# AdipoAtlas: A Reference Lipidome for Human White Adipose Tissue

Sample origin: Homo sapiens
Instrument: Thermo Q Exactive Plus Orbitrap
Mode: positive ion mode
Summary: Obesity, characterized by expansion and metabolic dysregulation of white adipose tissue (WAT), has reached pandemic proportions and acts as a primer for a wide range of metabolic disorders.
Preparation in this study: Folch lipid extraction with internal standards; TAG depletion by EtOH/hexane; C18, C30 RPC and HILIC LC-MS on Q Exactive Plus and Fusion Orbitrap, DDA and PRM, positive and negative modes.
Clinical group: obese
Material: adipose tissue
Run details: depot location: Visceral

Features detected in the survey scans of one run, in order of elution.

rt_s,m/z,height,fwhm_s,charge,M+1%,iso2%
362,199.949,2.8e5,3,-,-,-
362,215.126,2.4e5,4,-,-,-
362,338.968,2.3e5,3,-,-,-
362,489.777,2.2e5,3,-,-,-
362,265.122,2.0e5,3,-,-,-
362,184.972,1.8e5,2,-,-,-
363,244.954,2.1e6,3,-,-,-
363,271.973,2.0e6,3,-,-,-
363,247.004,1.5e6,3,-,-,-
363,444.960,1.2e6,8,-,-,-
363,164.921,1.2e6,3,-,-,-
363,329.007,1.1e6,6,-,-,-
363,282.950,1.1e6,4,-,-,-
363,202.969,1.0e6,6,-,-,-
363,246.951,8.5e5,3,-,-,-
363,353.976,8.4e5,3,-,-,-
363,364.953,8.0e5,5,-,-,-
363,281.952,6.2e5,3,-,-,-
363,189.970,5.3e5,3,-,-,-
363,369.113,5.1e5,2,-,-,-
363,299.009,4.9e5,3,-,-,-
363,174.014,4.7e5,3,-,-,-
363,246.924,4.3e5,3,-,-,-
363,162.941,3.9e5,2,-,-,-
363,479.246,3.7e5,2,2,29,-
363,386.968,3.4e5,2,-,-,-
363,724.924,3.3e5,2,-,-,-
363,249.002,2.7e5,3,-,-,-
363,287.947,2.1e5,2,-,-,-
363,228.984,1.5e6,5,-,-,-
363,366.975,1.3e6,6,-,-,-
363,727.957,1.0e6,4,-,-,-
363,517.982,8.6e5,3,-,-,-
363,435.979,8.1e5,10,-,-,-
363,408.960,7.7e5,5,-,-,-
363,632.977,6.8e5,3,-,-,-
363,411.010,6.7e5,3,-,-,-
363,809.960,6.5e5,3,2,86,-
363,392.990,6.0e5,4,-,-,-
363,550.975,5.8e5,7,-,-,-
